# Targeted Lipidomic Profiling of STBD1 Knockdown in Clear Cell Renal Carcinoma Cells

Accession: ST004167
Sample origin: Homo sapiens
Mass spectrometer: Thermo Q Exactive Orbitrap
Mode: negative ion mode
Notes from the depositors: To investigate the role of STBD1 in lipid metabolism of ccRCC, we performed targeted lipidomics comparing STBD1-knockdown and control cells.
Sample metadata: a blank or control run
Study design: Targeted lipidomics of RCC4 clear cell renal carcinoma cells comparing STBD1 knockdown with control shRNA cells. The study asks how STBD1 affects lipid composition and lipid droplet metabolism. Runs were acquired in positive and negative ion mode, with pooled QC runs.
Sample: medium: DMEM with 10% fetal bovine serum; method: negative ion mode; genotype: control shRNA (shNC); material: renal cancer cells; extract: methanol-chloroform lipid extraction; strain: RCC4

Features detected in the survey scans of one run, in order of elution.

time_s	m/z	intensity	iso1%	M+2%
965	1377.979	4.3e4	84	36
965	502.138	4.3e4	-	-
965	1493.966	3.8e4	96	-
965	211.134	2.7e4	-	-
965	1536.970	2.7e4	73	-
965	1399.964	2.7e4	-	-
965	1365.975	2.4e4	-	-
965	1483.937	1.5e4	-	-
965	1563.969	1.4e4	-	-
965	225.077	1.2e4	-	-
965	297.869	1.2e4	-	-
967	317.831	2.3e4	-	-
967	216.879	2.0e4	-	-
967	328.169	1.7e4	-	-
967	552.121	1.6e4	-	-
969	1483.043	1.8e4	-	-
970	225.113	2.2e4	-	-
970	309.208	1.6e4	-	-
970	239.165	1.4e4	-	-
970	299.002	1.4e4	-	-
970	1565.963	1.2e4	-	-
972	1418.011	2.2e4	78	-
972	1445.032	1.8e4	-	-
972	708.827	1.7e4	-	-
972	764.771	1.3e4	-	-
972	314.242	1.3e4	-	-
974	804.577	1.6e4	-	-
974	566.902	1.2e4	-	-
975	378.154	2.9e4	-	-
975	701.513	2.7e4	-	-
975	382.284	1.7e4	-	-
975	210.949	1.4e4	-	-
975	354.914	1.3e4	-	-
975	322.914	1.3e4	-	-
975	493.853	1.3e4	-	-
975	289.932	1.2e4	-	-
977	361.164	1.0e5	19	-
977	1120.933	5.3e4	80	-
977	1094.918	4.6e4	80	-
977	213.113	3.8e4	-	-
977	468.897	3.1e4	-	-
977	743.485	2.7e4	-	-
977	300.902	2.3e4	-	-
977	275.880	2.1e4	-	-
977	306.938	1.9e4	-	-
977	205.988	1.8e4	-	-
977	317.966	1.7e4	-	-
977	396.891	1.7e4	-	-
977	299.186	1.6e4	-	-
977	227.894	1.3e4	-	-
977	210.077	1.3e4	-	-
977	254.917	1.3e4	-	-
977	317.161	1.2e4	-	-
978	283.265	2.2e4	-	-
978	400.909	1.8e4	-	-
978	233.930	1.5e4	-	-
978	365.888	1.1e4	-	-
980	1432.027	1.2e5	83	42
980	1459.046	5.6e4	-	-
980	511.853	1.4e4	-	-
980	562.824	1.3e4	-	-
980	325.907	1.3e4	-	-
980	1548.010	1.2e4	-	-
980	283.155	1.2e4	-	-
981	1521.997	2.4e4	-	-
981	1484.060	1.3e4	-	-
983	694.786	2.8e4	-	-
983	381.868	1.7e4	-	-
983	702.516	1.5e4	-	-
983	556.874	1.2e4	-	-
983	253.181	1.2e4	-	-
985	595.860	2.4e4	-	-
985	516.827	1.3e4	-	-
986	646.857	8.1e4	-	-
986	502.850	5.0e4	-	-
986	626.799	3.3e4	-	-
986	716.841	2.0e4	-	-
988	774.801	2.0e4	-	-
988	255.922	1.6e4	-	-
988	297.823	1.2e4	-	-
988	608.739	1.1e4	-	-
990	562.149	1.6e4	-	-
990	383.865	1.4e4	-	-
990	825.766	1.3e4	-	-
991	714.844	5.2e4	-	-
991	474.310	1.3e4	-	-
991	574.849	1.3e4	-	-
991	554.117	1.2e4	-	-
991	908.779	1.2e4	-	-
993	426.848	1.6e4	-	-
993	461.882	1.1e4	-	-
994	1460.058	5.4e4	73	26
994	294.951	4.3e4	-	-
994	830.762	1.5e4	-	-
994	307.852	1.5e4	-	-
994	1483.045	1.4e4	-	-
994	346.882	1.4e4	-	-
994	271.155	1.3e4	-	-
994	312.885	1.2e4	-	-
994	268.801	1.2e4	-	-
994	1135.888	1.2e4	-	-
996	387.239	2.1e4	-	-
996	303.145	1.9e4	-	-
996	396.891	1.6e4	-	-
996	237.108	1.4e4	-	-
996	405.268	1.2e4	-	-
998	227.092	1.7e4	-	-
998	232.915	1.4e4	-	-
998	218.874	1.2e4	-	-
999	570.837	5.5e4	-	-
999	492.821	4.0e4	-	-
999	391.897	3.2e4	-	-
999	762.774	1.7e4	-	-
999	562.805	1.6e4	-	-
999	672.859	1.6e4	-	-
999	393.894	1.5e4	-	-
999	594.843	1.5e4	-	-
999	414.805	1.3e4	-	-
999	449.856	1.3e4	-	-
999	776.813	1.2e4	-	-
999	587.828	1.2e4	-	-
999	484.789	1.2e4	-	-
999	207.102	1.1e4	-	-
1001	568.840	7.3e4	-	-
1001	636.828	6.0e4	-	-
1001	560.809	3.9e4	-	-
1001	638.825	3.7e4	-	-
1001	490.824	3.6e4	-	-
1001	877.663	3.5e4	58	-
1001	628.796	3.0e4	-	-
1001	772.803	2.8e4	-	-
1001	550.780	2.2e4	-	-
1001	482.792	2.1e4	-	-
1001	585.831	1.8e4	-	-
1001	315.878	1.7e4	-	-
1001	226.962	1.4e4	-	-
1001	451.853	1.4e4	-	-
1001	232.931	1.3e4	-	-
1001	497.848	1.3e4	-	-
1001	412.808	1.2e4	-	-
1001	552.777	1.2e4	-	-
1003	500.853	8.6e4	-	-
1003	714.844	5.4e4	-	-
1003	704.816	3.8e4	-	-
1003	527.872	2.9e4	-	-
1003	618.768	2.7e4	-	-
1003	764.771	1.9e4	-	-
1003	662.831	1.6e4	-	-
1003	684.758	1.6e4	-	-
1003	584.814	1.5e4	-	-
1003	832.759	1.3e4	-	-
1003	586.812	1.1e4	-	-
1006	344.136	4.0e4	-	-
1006	201.149	2.5e4	-	-
1006	228.160	1.9e4	-	-
1006	214.145	1.6e4	-	-
1006	270.158	1.4e4	-	-
1006	295.155	1.1e4	-	-
1006	275.114	1.1e4	-	-
1006	225.077	1.1e4	-	-
1007	453.926	3.9e4	30	-
1007	250.981	2.5e4	-	-
1007	250.145	1.8e4	-	-
1007	402.885	1.6e4	-	-
1007	207.066	1.4e4	-	-
1007	385.953	1.4e4	-	-
1007	1162.913	1.3e4	-	-
1009	219.845	1.2e5	-	-
1009	242.943	9.0e4	-	-
1009	367.907	6.9e4	-	-
1009	377.273	5.1e4	-	-
1009	676.501	4.7e4	39	-
1009	211.097	3.0e4	-	-
1009	385.939	2.8e4	-	-
1009	213.149	2.1e4	-	-
1009	243.124	2.1e4	-	-
1009	1136.898	2.0e4	-	-
1009	230.049	1.8e4	-	-
1009	633.487	1.8e4	-	-
1009	325.202	1.6e4	-	-
1009	332.922	1.6e4	-	-
1009	226.966	1.5e4	-	-
1009	307.923	1.5e4	-	-
1009	220.101	1.5e4	-	-
1009	277.145	1.5e4	-	-
1009	1565.961	1.5e4	-	-
1009	206.082	1.4e4	-	-
1009	299.961	1.4e4	-	-
1009	243.179	1.2e4	-	-
1010	221.024	4.9e4	-	-
1010	371.901	4.6e4	-	-
1010	240.929	4.4e4	-	-
1010	338.198	4.3e4	-	-
1010	269.176	2.4e4	-	-
1010	243.196	2.2e4	-	-
1010	1086.882	2.0e4	-	-
1010	285.244	1.5e4	-	-
1010	211.061	1.5e4	-	-
1010	1165.989	1.4e4	-	-
1010	287.223	1.4e4	-	-
1010	404.882	1.2e4	-	-
1012	236.105	9.2e4	-	-
1012	221.154	6.2e4	17	-
1012	254.926	1.6e4	-	-
1012	370.887	1.4e4	-	-
1012	208.098	1.3e4	-	-
1012	423.327	1.2e4	-	-
1012	212.785	1.2e4	-	-
1012	249.149	1.2e4	-	-
1014	381.280	4.7e4	-	-
1014	504.865	2.3e4	-	-
1015	594.843	1.7e4	-	-
1015	255.124	1.4e4	-	-
1015	251.092	1.4e4	-	-
1015	504.847	1.3e4	-	-
1015	239.092	1.2e4	-	-
1015	226.962	1.1e4	-	-
1017	656.886	6.3e4	12	-
1017	368.268	2.1e4	-	-
1017	650.868	1.9e4	-	-
1017	640.840	1.8e4	-	-
1017	340.237	1.6e4	-	-
1017	283.155	1.1e4	-	-
1017	212.092	1.1e4	-	-
1019	542.748	1.3e4	-	-
1019	489.278	1.1e4	-	-
1020	704.815	4.7e4	-	-
1020	706.812	3.0e4	-	-
1020	575.864	1.5e4	-	-
1020	842.787	1.2e4	-	-
1022	646.857	8.1e4	-	-
1022	648.854	2.4e4	-	-
1022	764.771	2.3e4	-	-
1022	562.824	1.6e4	-	-
1022	832.759	1.6e4	-	-
1022	426.848	1.3e4	-	-
1022	645.787	1.2e4	-	-
1023	919.710	5.3e4	58	33
1023	580.866	4.5e4	-	-
1023	473.306	4.0e4	-	-
1023	200.940	1.2e4	-	-
1025	429.151	2.8e4	-	-
1025	343.249	1.8e4	-	-
1025	443.898	1.6e4	-	-
1025	443.301	1.4e4	-	-
1025	824.770	1.2e4	-	-
1025	811.472	1.1e4	-	-
1025	390.881	1.1e4	-	-
1026	367.264	5.8e4	-	-
1026	220.147	2.4e4	-	-
1026	352.911	1.2e4	-	-
1026	329.233	1.2e4	-	-
1028	339.233	5.4e4	-	-
1028	312.205	5.1e4	-	-
1028	511.885	1.5e4	-	-
1028	375.910	1.1e4	-	-
1028	429.281	1.1e4	-	-
1028	249.149	1.1e4	-	-
1030	724.873	3.3e4	-	-
1030	315.834	2.8e4	-	-
1030	584.814	1.4e4	-	-
1030	253.181	1.1e4	-	-
1031	987.791	1.5e4	-	-
1031	226.963	1.2e4	-	-
1031	565.835	1.1e4	-	-
1033	474.310	1.5e4	-	-
1033	436.860	1.1e4	-	-
1033	371.839	1.1e4	-	-
1035	358.861	1.8e4	-	-
1035	461.882	1.3e4	-	-
1035	674.485	1.3e4	-	-
1036	840.790	1.7e4	-	-
1036	604.872	1.7e4	-	-
1038	714.844	4.5e4	-	-
1038	782.832	2.9e4	-	-
1038	774.800	1.6e4	-	-
1038	645.786	1.3e4	-	-
1038	342.237	1.1e4	-	-
1038	672.860	1.1e4	-	-
1039	742.717	1.3e4	-	-
1039	988.791	1.3e4	-	-
1041	257.212	2.0e4	-	-
1043	792.861	2.1e4	-	-
1043	718.855	1.3e4	-	-
1043	420.897	1.3e4	-	-
1043	448.839	1.2e4	-	-
1043	529.869	1.2e4	-	-
1043	842.787	1.1e4	-	-
1046	562.149	1.8e4	-	-
1046	752.745	1.6e4	-	-
1046	721.805	1.4e4	-	-
1047	850.819	2.1e4	-	-
1047	597.857	1.3e4	-	-
1047	572.833	1.3e4	-	-
1047	655.815	1.1e4	-	-
1049	772.803	2.7e4	-	-
1049	652.802	1.2e4	-	-
1049	779.764	1.1e4	-	-
1051	209.082	1.5e4	-	-
1051	830.762	1.4e4	-	-
1051	731.834	1.2e4	-	-
1052	822.730	1.6e4	-	-
1052	579.872	1.3e4	-	-
1054	210.077	1.2e4	-	-
1054	900.746	1.1e4	-	-
1055	716.842	1.8e4	-	-
1055	297.171	1.2e4	-	-
1057	239.129	2.3e4	-	-
1057	653.818	1.7e4	-	-
1057	630.792	1.5e4	-	-
1057	400.909	1.1e4	-	-
1058	703.528	1.1e4	-	-
1060	216.879	1.2e4	-	-
1060	820.733	1.2e4	-	-
1060	271.155	1.2e4	-	-
1063	283.171	6.3e4	-	-
1063	307.923	1.3e4	-	-
1063	497.139	1.2e4	-	-
1066	554.118	2.0e4	-	-
1066	283.228	1.7e4	-	-
1068	325.185	1.6e4	-	-
1068	661.518	1.3e4	-	-
1068	797.604	1.2e4	-	-
1070	213.055	1.4e4	-	-
1070	1101.878	1.4e4	-	-
1070	390.881	1.1e4	-	-
1070	209.082	1.1e4	-	-
1071	358.843	2.2e4	-	-
1071	404.897	1.2e4	-	-
1071	207.102	1.1e4	-	-
1073	331.177	1.5e4	-	-
1074	552.121	2.8e4	-	-
1076	257.819	8.2e4	-	-
1081	255.822	8.8e4	-	-
1081	241.108	1.5e4	-	-
1081	343.249	1.3e4	-	-
1081	522.690	1.3e4	-	-
1081	497.785	1.1e4	-	-
1081	352.910	1.1e4	-	-
1082	237.108	1.5e4	-	-
1082	1165.988	1.4e4	-	-
1082	210.842	1.3e4	-	-
1086	285.171	1.1e4	-	-
1089	269.155	5.5e4	23	-
1089	218.874	2.2e4	-	-
1089	339.200	1.7e4	-	-
1089	213.055	1.4e4	-	-
1089	281.212	1.4e4	-	-
1090	379.269	4.7e4	30	-
1094	259.816	3.6e4	-	-
1094	491.360	2.5e4	-	-
1094	329.153	1.4e4	-	-
1094	359.876	1.4e4	-	-
1095	530.722	2.3e4	-	-
1097	454.703	1.4e4	-	-
1097	493.242	1.2e4	-	-
1098	323.107	1.4e4	-	-
1098	417.833	1.1e4	-	-
1100	658.666	1.1e4	-	-
1101	346.817	2.8e4	-	-
1101	371.839	1.7e4	-	-
1101	516.827	1.6e4	-	-
1101	338.786	1.1e4	-	-
1101	635.758	1.1e4	-	-
1103	278.830	5.4e4	-	-
1103	421.227	4.7e4	29	-
1105	265.148	1.1e5	-	-
1105	538.754	2.3e4	-	-
1105	419.122	1.8e4	-	-
1105	220.101	1.5e4	-	-
1105	205.050	1.2e4	-	-
1105	350.126	1.1e4	-	-
1106	253.145	1.8e4	-	-
1106	313.202	1.5e4	-	-
1108	201.802	3.3e4	-	-
1108	280.827	3.2e4	-	-
1108	272.795	1.6e4	-	-
1108	253.181	1.2e4	-	-
1109	268.801	5.9e4	-	-
1109	496.103	5.5e4	-	-
1109	212.849	1.9e4	-	-
1109	206.850	1.6e4	-	-
1109	481.722	1.1e4	-	-
1111	270.798	4.0e4	-	-
1111	472.764	3.5e4	-	-
1111	241.144	2.4e4	-	-
1111	471.333	2.1e4	-	-
1111	279.164	1.7e4	-	-
1111	281.249	1.1e4	-	-
1113	504.630	1.4e4	-	-
1113	221.082	1.3e4	-	-
1113	208.845	1.3e4	-	-
1113	386.716	1.2e4	-	-
1114	299.259	3.3e4	-	-
1114	295.820	3.2e4	-	-
1114	328.757	1.7e4	-	-
1114	243.755	1.5e4	-	-
1114	207.066	1.4e4	-	-
1116	348.879	2.0e4	-	-
1116	404.776	1.8e4	-	-
